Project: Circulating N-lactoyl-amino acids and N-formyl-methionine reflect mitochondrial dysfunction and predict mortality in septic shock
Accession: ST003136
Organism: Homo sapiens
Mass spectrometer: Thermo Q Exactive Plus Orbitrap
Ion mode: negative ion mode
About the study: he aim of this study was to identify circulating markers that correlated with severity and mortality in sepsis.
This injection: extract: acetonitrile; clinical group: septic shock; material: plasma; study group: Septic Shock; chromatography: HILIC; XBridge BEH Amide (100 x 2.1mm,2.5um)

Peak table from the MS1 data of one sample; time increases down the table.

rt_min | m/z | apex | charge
4.54 | 102.056 | 2.6e5 | -
4.54 | 99.007 | 2.2e5 | -
4.54 | 310.120 | 2.1e5 | -
4.54 | 243.099 | 1.6e5 | -
4.54 | 100.077 | 1.4e5 | -
4.54 | 137.036 | 1.2e5 | -
4.54 | 199.059 | 9.9e4 | -
4.54 | 215.129 | 8.7e4 | -
4.54 | 262.019 | 8.7e4 | -
4.54 | 354.141 | 8.4e4 | -
4.54 | 180.044 | 7.3e4 | -
4.54 | 223.020 | 6.0e4 | -
4.54 | 129.092 | 5.9e4 | -
4.54 | 185.013 | 5.9e4 | -
4.54 | 198.077 | 5.4e4 | -
4.54 | 370.136 | 4.8e4 | -
4.54 | 236.971 | 4.7e4 | -
4.54 | 280.104 | 4.6e4 | -
4.54 | 100.986 | 4.2e4 | -
4.56 | 278.093 | 3.9e5 | -
4.56 | 217.053 | 3.4e5 | -
4.56 | 235.063 | 2.4e5 | -
4.56 | 159.011 | 2.1e5 | -
4.56 | 239.093 | 1.8e5 | -
4.56 | 173.026 | 1.3e5 | -
4.56 | 261.079 | 1.1e5 | -
4.56 | 285.094 | 1.1e5 | -
4.56 | 363.124 | 1.1e5 | -
4.56 | 339.111 | 1.1e5 | -
4.56 | 216.056 | 1.0e5 | -
4.56 | 176.057 | 9.6e4 | -
4.56 | 394.136 | 7.9e4 | -
4.56 | 230.047 | 7.8e4 | -
4.56 | 229.072 | 6.4e4 | -
4.56 | 237.077 | 6.0e4 | -
4.56 | 300.112 | 5.9e4 | -
4.58 | 77.021 | 6.9e5 | -
4.58 | 203.037 | 6.5e5 | -
4.58 | 311.062 | 5.8e5 | -
4.58 | 247.063 | 5.0e5 | -
4.58 | 146.046 | 4.8e5 | -
4.58 | 365.120 | 3.9e5 | -
4.58 | 304.085 | 2.1e5 | -
4.58 | 310.066 | 1.9e5 | -
4.58 | 340.125 | 1.8e5 | -
4.58 | 202.041 | 1.8e5 | -
4.58 | 150.040 | 1.7e5 | -
4.58 | 120.997 | 1.4e5 | -
4.58 | 220.063 | 1.3e5 | -
4.58 | 77.007 | 1.1e5 | -
4.58 | 310.108 | 1.1e5 | -
4.58 | 350.127 | 9.8e4 | -
4.58 | 155.046 | 9.6e4 | -
4.58 | 161.023 | 9.5e4 | -
4.58 | 76.012 | 7.7e4 | -
4.58 | 306.101 | 4.4e4 | -
4.60 | 222.099 | 6.1e5 | 1
4.60 | 82.030 | 4.7e5 | -
4.60 | 367.136 | 3.6e5 | -
4.60 | 102.020 | 3.3e5 | -
4.60 | 374.113 | 2.8e5 | -
4.60 | 223.009 | 2.1e5 | -
4.60 | 372.097 | 2.1e5 | -
4.60 | 279.035 | 1.9e5 | -
4.60 | 342.141 | 1.4e5 | -
4.60 | 302.661 | 1.2e5 | -
4.60 | 451.988 | 1.1e5 | -
4.60 | 369.134 | 8.5e4 | -
4.60 | 145.031 | 5.9e4 | -
4.60 | 263.058 | 5.0e4 | -
4.60 | 161.082 | 4.6e4 | -
4.60 | 453.985 | 4.6e4 | -
4.60 | 515.095 | 4.2e4 | -
4.62 | 255.088 | 7.7e5 | 1
4.62 | 147.066 | 4.2e5 | -
4.62 | 147.030 | 4.0e5 | -
4.62 | 211.002 | 3.1e5 | -
4.62 | 100.041 | 2.3e5 | -
4.62 | 307.084 | 2.2e5 | -
4.62 | 434.021 | 2.2e5 | 1
4.62 | 132.030 | 2.2e5 | -
4.62 | 113.061 | 2.1e5 | -
4.62 | 259.013 | 1.5e5 | -
4.62 | 324.094 | 1.2e5 | -
4.62 | 745.075 | 8.9e4 | -
4.62 | 152.007 | 8.9e4 | -
4.62 | 811.047 | 8.2e4 | -
4.62 | 265.056 | 7.1e4 | -
4.62 | 476.032 | 6.8e4 | -
4.62 | 874.155 | 6.8e4 | -
4.62 | 359.056 | 6.2e4 | -
4.62 | 211.098 | 4.8e4 | -
4.62 | 354.095 | 4.7e4 | -
4.64 | 539.139 | 8.8e5 | 1
4.64 | 412.040 | 6.8e5 | 1
4.64 | 430.006 | 6.0e5 | 1
4.64 | 437.035 | 4.8e5 | 1
4.64 | 215.104 | 4.3e5 | 1
4.64 | 132.997 | 4.2e5 | -
4.64 | 410.060 | 3.7e5 | 1
4.64 | 316.051 | 3.3e5 | -
4.64 | 319.021 | 3.1e5 | -
4.64 | 368.050 | 2.8e5 | 1
4.64 | 212.003 | 2.7e5 | -
4.64 | 124.023 | 2.0e5 | -
4.64 | 157.026 | 1.9e5 | -
4.64 | 195.035 | 1.9e5 | -
4.64 | 393.045 | 1.9e5 | -
4.64 | 331.071 | 1.8e5 | -
4.64 | 789.065 | 1.7e5 | -
4.64 | 168.013 | 1.6e5 | -
4.64 | 332.145 | 1.4e5 | -
4.64 | 282.997 | 1.4e5 | -
4.64 | 113.036 | 1.4e5 | -
4.64 | 250.076 | 1.4e5 | -
4.64 | 208.006 | 1.2e5 | -
4.64 | 110.007 | 1.2e5 | -
4.64 | 328.108 | 1.1e5 | -
4.64 | 127.051 | 1.0e5 | -
4.64 | 299.099 | 9.9e4 | -
4.64 | 318.013 | 9.8e4 | -
4.64 | 297.028 | 8.7e4 | -
4.64 | 98.007 | 7.0e4 | -
4.64 | 440.035 | 6.9e4 | -
4.64 | 306.049 | 6.0e4 | -
4.64 | 240.022 | 5.6e4 | -
4.64 | 282.067 | 5.5e4 | -
4.64 | 366.034 | 5.3e4 | -
4.64 | 207.051 | 4.7e4 | -
4.64 | 431.985 | 4.6e4 | -
4.64 | 235.083 | 4.6e4 | -
4.64 | 408.062 | 4.5e4 | -
4.64 | 257.018 | 4.3e4 | -
4.64 | 122.990 | 4.3e4 | -
4.66 | 416.011 | 4.2e5 | 1
4.66 | 326.125 | 2.4e5 | -
4.66 | 283.030 | 2.0e5 | -
4.66 | 511.108 | 1.4e5 | -
4.66 | 543.282 | 1.3e5 | -
4.66 | 152.049 | 1.1e5 | -
4.66 | 123.997 | 9.8e4 | -
4.66 | 173.082 | 8.7e4 | -
4.66 | 180.059 | 8.5e4 | -
4.66 | 282.034 | 6.0e4 | -
4.66 | 158.003 | 4.8e4 | -
4.66 | 185.093 | 4.6e4 | -
4.68 | 96.021 | 8.6e5 | -
4.68 | 213.114 | 6.0e5 | 1
4.68 | 336.658 | 2.8e5 | 2
4.68 | 210.077 | 7.9e4 | -
4.68 | 674.322 | 5.9e4 | -
4.68 | 140.072 | 5.7e4 | -
4.70 | 245.034 | 7.2e5 | 1
4.70 | 599.050 | 8.1e4 | -
4.70 | 165.067 | 5.8e4 | -
4.70 | 211.073 | 5.5e4 | -
4.72 | 204.014 | 3.4e5 | -
4.72 | 577.068 | 3.0e5 | 1
4.72 | 245.140 | 1.0e5 | -
4.72 | 490.072 | 9.6e4 | -
4.72 | 533.078 | 8.5e4 | -
4.72 | 272.053 | 8.4e4 | -
4.72 | 330.040 | 5.5e4 | -
4.72 | 266.014 | 5.2e4 | -
4.74 | 146.046 | 8.2e5 | -
4.74 | 245.043 | 4.2e5 | -
4.74 | 142.087 | 3.7e5 | -
4.74 | 243.124 | 9.9e4 | -
4.74 | 189.077 | 7.5e4 | -
4.74 | 287.041 | 7.0e4 | -
4.74 | 209.067 | 6.7e4 | -
4.74 | 504.133 | 5.8e4 | -
4.76 | 356.099 | 4.5e5 | 1
4.76 | 239.991 | 4.3e5 | -
4.76 | 201.113 | 3.0e5 | 1
4.76 | 214.102 | 2.3e5 | -
4.76 | 403.122 | 2.2e5 | -
4.76 | 283.078 | 1.9e5 | -
4.76 | 305.039 | 1.1e5 | -
4.76 | 269.060 | 8.2e4 | -
4.76 | 226.058 | 7.3e4 | -
4.76 | 408.132 | 6.4e4 | -
4.76 | 106.044 | 6.1e4 | -
4.76 | 107.051 | 5.8e4 | -
4.76 | 608.048 | 5.4e4 | -
4.76 | 84.029 | 5.0e4 | -
4.78 | 222.135 | 5.6e5 | 1
4.78 | 468.171 | 5.3e5 | 1
4.78 | 592.075 | 4.2e5 | 1
4.78 | 365.071 | 3.8e5 | -
4.78 | 111.031 | 2.8e5 | -
4.78 | 397.116 | 2.7e5 | 1
4.78 | 122.000 | 2.7e5 | -
4.78 | 112.015 | 2.5e5 | -
4.78 | 322.065 | 1.8e5 | -
4.78 | 140.023 | 1.8e5 | -
4.78 | 403.027 | 1.5e5 | -
4.78 | 241.988 | 1.5e5 | -
4.78 | 673.193 | 1.3e5 | -
4.78 | 238.025 | 1.3e5 | -
4.78 | 445.012 | 1.2e5 | -
4.78 | 396.120 | 1.0e5 | -
4.78 | 332.080 | 9.8e4 | -
4.78 | 327.066 | 7.8e4 | -
4.78 | 208.062 | 6.6e4 | -
4.78 | 202.049 | 6.5e4 | -
4.78 | 469.056 | 4.6e4 | -
4.80 | 217.083 | 3.7e5 | -
4.80 | 339.056 | 3.5e5 | 1
4.80 | 262.070 | 3.5e5 | -
4.80 | 385.088 | 3.1e5 | -
4.80 | 360.130 | 2.7e5 | -
4.80 | 324.073 | 2.0e5 | -
4.80 | 541.266 | 1.8e5 | 1
4.80 | 163.040 | 1.3e5 | -
4.80 | 338.060 | 1.0e5 | -
4.80 | 181.064 | 8.0e4 | -
4.80 | 267.010 | 7.7e4 | -
4.80 | 119.050 | 6.7e4 | -
4.80 | 118.918 | 5.7e4 | -
4.80 | 351.111 | 5.0e4 | -
4.80 | 205.052 | 4.5e4 | -
4.80 | 447.009 | 4.3e4 | -
4.82 | 264.035 | 2.3e5 | -
4.82 | 166.003 | 1.7e5 | -
4.82 | 196.062 | 1.7e5 | -
4.82 | 136.040 | 1.3e5 | -
4.82 | 736.131 | 1.2e5 | -
4.82 | 379.069 | 1.2e5 | -
4.82 | 122.025 | 1.2e5 | -
4.82 | 612.227 | 9.0e4 | -
4.82 | 410.147 | 8.0e4 | -
4.82 | 171.066 | 7.8e4 | -
4.82 | 573.037 | 4.5e4 | -
4.82 | 135.971 | 4.2e4 | -
4.82 | 132.020 | 4.2e4 | -
4.84 | 101.061 | 9.1e5 | -
4.84 | 509.127 | 4.9e5 | 1
4.84 | 531.110 | 4.5e5 | 1
4.84 | 182.112 | 2.5e5 | -
4.84 | 181.950 | 2.4e5 | -
4.84 | 348.070 | 2.3e5 | -
4.84 | 339.092 | 1.7e5 | -
4.84 | 338.089 | 1.2e5 | -
4.84 | 236.060 | 1.1e5 | -
4.84 | 377.137 | 9.0e4 | -
4.84 | 171.030 | 8.3e4 | -
4.84 | 200.986 | 6.5e4 | -
4.84 | 194.906 | 6.1e4 | -
4.84 | 154.051 | 5.7e4 | -
4.84 | 181.000 | 5.2e4 | -
4.84 | 571.039 | 4.9e4 | -
4.84 | 378.073 | 4.2e4 | -
4.86 | 514.137 | 7.8e5 | 1
4.86 | 197.082 | 7.6e5 | 1
4.86 | 473.085 | 5.9e5 | -
4.86 | 329.029 | 5.3e5 | -
4.86 | 189.088 | 5.2e5 | -
4.86 | 653.184 | 3.1e5 | -
4.86 | 150.056 | 3.0e5 | -
4.86 | 513.141 | 2.0e5 | -
4.86 | 389.084 | 2.0e5 | -
4.86 | 362.065 | 2.0e5 | -
4.86 | 187.036 | 1.8e5 | -
4.86 | 506.152 | 1.7e5 | 1
4.86 | 296.135 | 1.6e5 | -
4.86 | 134.028 | 1.5e5 | -
4.86 | 136.007 | 1.2e5 | -
4.86 | 200.969 | 1.1e5 | -
4.86 | 365.089 | 1.0e5 | -
4.86 | 483.148 | 1.0e5 | -
4.86 | 152.996 | 9.3e4 | -
4.86 | 112.937 | 7.3e4 | -
4.86 | 88.988 | 6.2e4 | -
4.88 | 277.074 | 4.1e5 | -
4.88 | 218.104 | 3.9e5 | -
4.88 | 98.949 | 3.1e5 | -
4.88 | 198.075 | 2.8e5 | -
4.88 | 266.067 | 2.8e5 | -
4.88 | 280.084 | 2.7e5 | -
4.88 | 156.053 | 2.3e5 | -
4.88 | 117.069 | 1.9e5 | -
4.88 | 188.093 | 1.9e5 | -
4.88 | 124.991 | 1.6e5 | -
4.88 | 178.037 | 1.1e5 | -
4.88 | 476.025 | 1.1e5 | -
4.88 | 151.061 | 1.1e5 | -
4.88 | 84.046 | 1.0e5 | -
4.88 | 291.109 | 8.7e4 | -
4.88 | 100.946 | 8.6e4 | -
4.88 | 132.900 | 7.8e4 | -
4.88 | 473.141 | 7.6e4 | -
4.88 | 145.051 | 7.1e4 | -
4.88 | 194.026 | 7.0e4 | -
4.88 | 343.995 | 5.4e4 | -
4.88 | 350.078 | 5.0e4 | -
4.88 | 158.989 | 4.3e4 | -
4.89 | 74.025 | 3.9e5 | -
4.89 | 136.892 | 3.8e5 | -
4.89 | 307.047 | 3.3e5 | -
4.89 | 326.109 | 2.0e5 | -
4.89 | 286.978 | 1.8e5 | -
4.89 | 227.961 | 1.8e5 | -
4.89 | 135.012 | 1.6e5 | -
4.89 | 104.036 | 1.5e5 | -
4.89 | 351.074 | 1.4e5 | -
4.89 | 119.976 | 1.4e5 | -
4.89 | 176.002 | 1.1e5 | -
4.89 | 80.965 | 7.1e4 | -
4.89 | 381.067 | 6.4e4 | -
4.89 | 328.068 | 5.6e4 | -
4.89 | 367.136 | 4.8e4 | -
4.91 | 281.068 | 5.5e5 | -
4.91 | 499.052 | 4.7e5 | -
4.91 | 521.034 | 4.0e5 | -
4.91 | 174.077 | 3.9e5 | -
4.91 | 336.658 | 3.5e5 | 2
4.91 | 88.041 | 3.0e5 | -
4.91 | 418.001 | 2.5e5 | -
4.91 | 543.016 | 2.3e5 | -
4.91 | 125.004 | 2.0e5 | -
4.91 | 345.097 | 1.9e5 | -
4.91 | 135.895 | 1.4e5 | -
4.91 | 338.052 | 1.2e5 | -
4.91 | 334.095 | 1.2e5 | -
4.91 | 223.098 | 1.2e5 | -
4.91 | 646.048 | 1.1e5 | -
4.91 | 396.019 | 9.3e4 | -
4.91 | 668.031 | 9.2e4 | -
4.91 | 674.322 | 7.6e4 | -
4.91 | 179.108 | 7.1e4 | -
4.91 | 81.953 | 6.8e4 | -
4.91 | 245.971 | 5.7e4 | -
4.91 | 319.104 | 5.7e4 | -
4.91 | 145.987 | 5.2e4 | -
4.91 | 364.093 | 4.6e4 | -
4.93 | 125.007 | 3.6e5 | -
4.93 | 181.966 | 3.0e5 | -
4.93 | 564.998 | 1.1e5 | -
4.93 | 310.115 | 8.0e4 | -
4.93 | 334.082 | 7.8e4 | -
4.93 | 417.155 | 7.0e4 | -
4.93 | 290.088 | 6.1e4 | -
4.93 | 336.099 | 5.9e4 | -
4.93 | 106.981 | 4.5e4 | -
4.95 | 357.112 | 4.7e5 | 1
4.95 | 124.003 | 4.1e5 | -
4.95 | 255.088 | 3.9e5 | 1
4.95 | 292.141 | 1.9e5 | -
4.95 | 336.151 | 1.5e5 | -
4.95 | 197.046 | 1.4e5 | -
4.95 | 164.000 | 1.3e5 | -
4.95 | 356.115 | 1.2e5 | -
4.95 | 298.161 | 1.0e5 | -
4.95 | 551.207 | 8.1e4 | -
4.95 | 672.307 | 6.0e4 | -
4.97 | 143.035 | 3.5e5 | -
4.97 | 204.088 | 2.6e5 | -
4.97 | 292.073 | 2.5e5 | -
4.97 | 183.963 | 1.1e5 | -
4.97 | 179.038 | 1.1e5 | -
4.97 | 165.023 | 1.0e5 | -
4.97 | 115.921 | 1.0e5 | -
4.97 | 208.985 | 9.7e4 | -
4.97 | 123.057 | 9.5e4 | -
4.99 | 78.986 | 7.4e5 | -
4.99 | 299.089 | 4.3e5 | -
4.99 | 327.031 | 3.2e5 | -
4.99 | 337.095 | 2.3e5 | -
4.99 | 247.094 | 1.7e5 | -
4.99 | 181.032 | 1.3e5 | -
4.99 | 230.115 | 1.0e5 | -
4.99 | 158.119 | 9.9e4 | -
4.99 | 202.016 | 7.0e4 | -
4.99 | 90.010 | 7.0e4 | -
5.01 | 132.030 | 7.7e5 | -
5.01 | 128.072 | 4.9e5 | -
5.01 | 213.114 | 4.6e5 | -
5.01 | 193.018 | 4.3e5 | -
5.01 | 206.011 | 3.8e5 | -
5.01 | 245.140 | 3.0e5 | -
5.01 | 237.992 | 2.0e5 | -
5.01 | 390.108 | 1.8e5 | -
5.01 | 135.040 | 1.0e5 | -
5.03 | 261.029 | 7.8e5 | -
5.03 | 159.066 | 7.6e5 | -
5.03 | 243.124 | 6.4e5 | -
5.03 | 365.114 | 6.0e5 | -
5.03 | 142.051 | 5.9e5 | -
5.03 | 314.119 | 5.9e5 | -
5.03 | 285.083 | 5.3e5 | -
5.03 | 262.037 | 5.3e5 | -
5.03 | 349.126 | 3.9e5 | -
5.03 | 355.146 | 2.4e5 | -
5.03 | 170.065 | 1.9e5 | -
5.03 | 340.125 | 1.8e5 | -
5.03 | 264.035 | 1.4e5 | -
5.03 | 248.974 | 1.2e5 | -
5.03 | 225.077 | 1.1e5 | -
5.05 | 310.091 | 8.8e5 | -
